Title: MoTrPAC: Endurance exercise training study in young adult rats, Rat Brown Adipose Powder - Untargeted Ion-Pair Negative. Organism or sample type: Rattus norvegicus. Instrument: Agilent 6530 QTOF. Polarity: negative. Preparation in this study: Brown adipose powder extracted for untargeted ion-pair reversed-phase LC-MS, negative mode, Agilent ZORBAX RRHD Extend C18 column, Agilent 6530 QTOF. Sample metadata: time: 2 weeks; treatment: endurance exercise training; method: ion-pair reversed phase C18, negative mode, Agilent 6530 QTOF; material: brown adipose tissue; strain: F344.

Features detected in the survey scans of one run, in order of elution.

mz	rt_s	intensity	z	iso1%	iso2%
498.324	874	2.4e3	-	-	-
611.361	875	6.3e3	-	-	-
283.230	875	6.0e3	-	-	-
581.313	875	5.8e3	1	47	-
974.259	875	4.9e3	1	42	-
334.195	875	3.9e3	-	-	-
283.252	875	3.6e3	-	-	-
586.287	875	3.4e3	-	-	-
529.315	876	1.0e4	1	35	-
768.211	876	6.1e3	-	-	-
489.352	876	5.1e3	-	-	-
853.185	876	5.0e3	-	-	-
570.311	876	3.1e3	-	-	-
1160.914	876	3.1e3	-	-	-
938.160	876	3.1e3	-	-	-
1023.133	876	2.7e3	-	-	-
990.965	877	5.8e3	-	-	-
991.985	877	3.1e3	1	57	-
745.447	878	9.5e3	1	40	-
227.195	878	8.3e3	-	-	-
905.986	878	8.3e3	1	34	25
505.330	878	7.8e3	1	35	-
482.114	878	7.7e3	-	-	-
518.254	878	5.7e3	-	-	-
737.416	878	4.7e3	-	-	-
280.153	878	4.5e3	-	-	-
1075.950	878	4.3e3	-	-	-
767.427	878	3.6e3	1	48	-
527.312	878	3.4e3	-	-	-
688.207	878	3.1e3	-	-	-
920.311	878	2.8e3	-	-	-
602.316	878	2.4e3	-	-	-
821.011	879	1.2e4	1	23	-
577.361	879	1.1e4	-	-	-
279.156	879	8.6e3	-	-	-
985.209	879	8.5e3	-	-	-
323.161	879	5.8e3	-	-	-
844.926	879	5.2e3	-	-	-
754.502	879	3.4e3	-	-	-
374.154	879	3.0e3	-	-	-
551.305	879	2.6e3	-	-	-
293.172	879	2.5e3	-	-	-
393.161	880	1.1e4	1	32	-
557.413	880	6.9e3	1	53	-
303.158	880	4.5e3	-	-	-
554.441	880	3.1e3	-	-	-
730.599	880	3.0e3	-	-	-
612.364	880	3.0e3	-	-	-
353.191	881	1.3e4	-	-	-
808.572	881	8.3e3	1	58	-
734.393	881	6.4e3	1	32	-
1020.306	881	5.2e3	1	48	-
483.113	881	3.3e3	-	-	-
611.300	881	3.2e3	1	60	-
478.136	881	2.6e3	-	-	-
730.284	882	1.3e4	1	39	-
815.260	882	1.3e4	1	43	20
900.234	882	9.9e3	1	44	-
1000.281	882	9.1e3	1	42	19
824.532	882	6.4e3	1	47	27
1070.183	882	6.3e3	1	37	-
1155.160	882	4.8e3	1	40	-
986.212	882	3.5e3	-	-	-
1022.268	882	3.4e3	-	-	-
752.474	882	3.3e3	1	48	-
578.361	882	3.2e3	-	-	-
494.317	882	3.1e3	-	-	-
1064.431	882	3.1e3	1	70	-
979.459	882	2.5e3	-	-	-
397.216	883	7.5e3	-	-	-
494.280	883	4.4e3	-	-	-
498.250	883	3.7e3	-	-	-
529.277	884	1.1e4	-	-	-
643.274	884	7.9e3	-	-	-
555.332	884	5.6e3	1	41	-
526.302	884	5.4e3	-	-	-
474.252	884	3.5e3	-	-	-
481.246	884	3.4e3	-	-	-
931.444	885	7.5e3	-	-	-
953.425	885	7.4e3	-	-	-
540.303	885	6.2e3	1	32	30
579.292	885	6.1e3	-	-	-
531.264	885	4.6e3	-	-	-
1038.401	885	4.0e3	1	60	-
562.284	885	4.0e3	-	-	-
474.333	885	3.4e3	-	-	-
959.181	886	1.2e4	1	35	-
701.277	886	8.5e3	-	-	-
567.344	886	8.2e3	1	49	-
1044.156	886	7.3e3	-	-	-
1129.132	886	5.8e3	-	-	-
441.245	886	4.3e3	-	-	-
653.242	887	4.7e3	-	-	-
402.287	887	3.2e3	-	-	-
570.325	888	3.0e3	-	-	-
544.274	889	1.3e4	1	25	-
316.920	889	3.8e3	-	-	-
654.303	889	2.7e3	-	-	-
609.255	890	8.4e3	-	-	-
750.072	890	7.2e3	-	-	-
829.295	890	5.0e3	-	-	-
694.233	890	4.6e3	-	-	-
1005.005	890	3.6e3	-	-	-
497.314	890	2.4e3	-	-	-
605.246	891	4.5e3	-	-	-
295.227	891	3.8e3	-	-	-
535.241	891	3.3e3	-	-	-
685.273	891	2.9e3	-	-	-
666.097	891	2.8e3	1	51	-
925.166	891	2.6e3	-	-	-
670.233	892	9.9e3	1	34	-
826.470	892	8.6e3	1	57	19
407.188	892	8.3e3	1	27	-
552.331	892	8.1e3	1	32	-
755.212	892	6.1e3	1	36	-
673.357	892	5.9e3	-	-	-
471.216	892	5.6e3	-	-	-
848.452	892	5.3e3	1	53	-
557.386	892	4.8e3	-	-	-
840.189	892	4.4e3	-	-	-
592.303	892	4.3e3	-	-	-
776.279	892	3.1e3	-	-	-
933.431	892	2.8e3	1	59	-
998.289	892	2.7e3	-	-	-
818.500	892	2.6e3	-	-	-
388.181	892	2.5e3	-	-	-
976.306	893	1.3e4	1	46	18
592.251	893	8.5e3	-	-	-
1019.611	893	5.1e3	-	-	-
556.309	893	4.4e3	-	-	-
378.157	893	3.8e3	-	-	-
677.231	893	2.6e3	-	-	-
833.467	893	2.4e3	-	-	-
531.348	894	1.3e4	1	40	-
561.256	894	9.6e3	-	-	-
836.254	894	8.7e3	-	-	-
929.494	894	7.3e3	1	43	-
921.230	894	5.9e3	-	-	-
1014.472	894	4.6e3	1	42	-
646.234	894	4.6e3	-	-	-
412.163	894	4.0e3	-	-	-
802.470	894	3.7e3	1	56	-
751.277	895	1.3e4	1	31	-
568.311	895	7.0e3	1	44	-
594.340	895	5.7e3	-	-	-
225.186	895	5.0e3	-	-	-
566.332	895	4.3e3	-	-	-
1099.449	895	2.8e3	-	-	-
665.094	896	1.1e4	-	-	-
411.165	896	9.9e3	-	-	-
594.301	896	8.0e3	1	27	-
303.233	896	7.5e3	-	-	-
651.376	896	7.0e3	1	53	-
835.049	896	5.8e3	1	30	-
573.320	896	5.7e3	-	-	-
367.216	896	5.3e3	-	-	-
835.512	896	4.6e3	1	45	-
843.312	896	3.9e3	1	47	-
758.336	896	3.8e3	-	-	-
928.291	896	3.0e3	1	44	-
561.357	896	2.7e3	-	-	-
509.323	896	2.5e3	-	-	-
609.256	897	9.6e3	1	32	-
892.515	897	6.5e3	-	-	-
714.298	897	6.1e3	1	34	-
694.233	897	4.8e3	1	30	-
850.468	897	4.5e3	1	55	-
435.211	897	4.0e3	-	-	-
506.349	897	3.7e3	-	-	-
884.254	897	3.1e3	-	-	-
674.360	897	3.1e3	1	53	-
872.450	897	2.8e3	-	-	-
436.252	897	2.8e3	-	-	-
639.410	897	2.7e3	-	-	-
994.353	897	2.6e3	1	58	-
977.496	897	2.5e3	-	-	-
799.276	897	2.5e3	-	-	-
570.297	898	1.3e4	-	-	-
1002.322	898	6.7e3	1	52	30
953.494	898	5.8e3	1	62	-
1026.322	898	5.8e3	1	48	-
811.514	898	5.1e3	1	65	-
706.283	898	3.4e3	-	-	-
1038.471	898	3.3e3	1	41	-
205.083	898	2.9e3	-	-	-
161.093	898	2.6e3	-	-	-
860.254	899	1.2e4	1	33	-
1043.610	899	1.2e4	1	65	24
483.273	899	6.1e3	-	-	-
945.231	899	6.1e3	1	42	-
482.349	899	5.5e3	1	32	-
755.211	899	5.5e3	-	-	-
1128.587	899	5.0e3	1	54	-
840.189	899	3.7e3	-	-	-
1001.563	899	3.3e3	1	42	-
446.288	899	3.2e3	-	-	-
854.501	899	3.1e3	-	-	-
485.324	899	2.9e3	-	-	-
1092.649	899	2.9e3	-	-	-
740.257	899	2.9e3	-	-	-
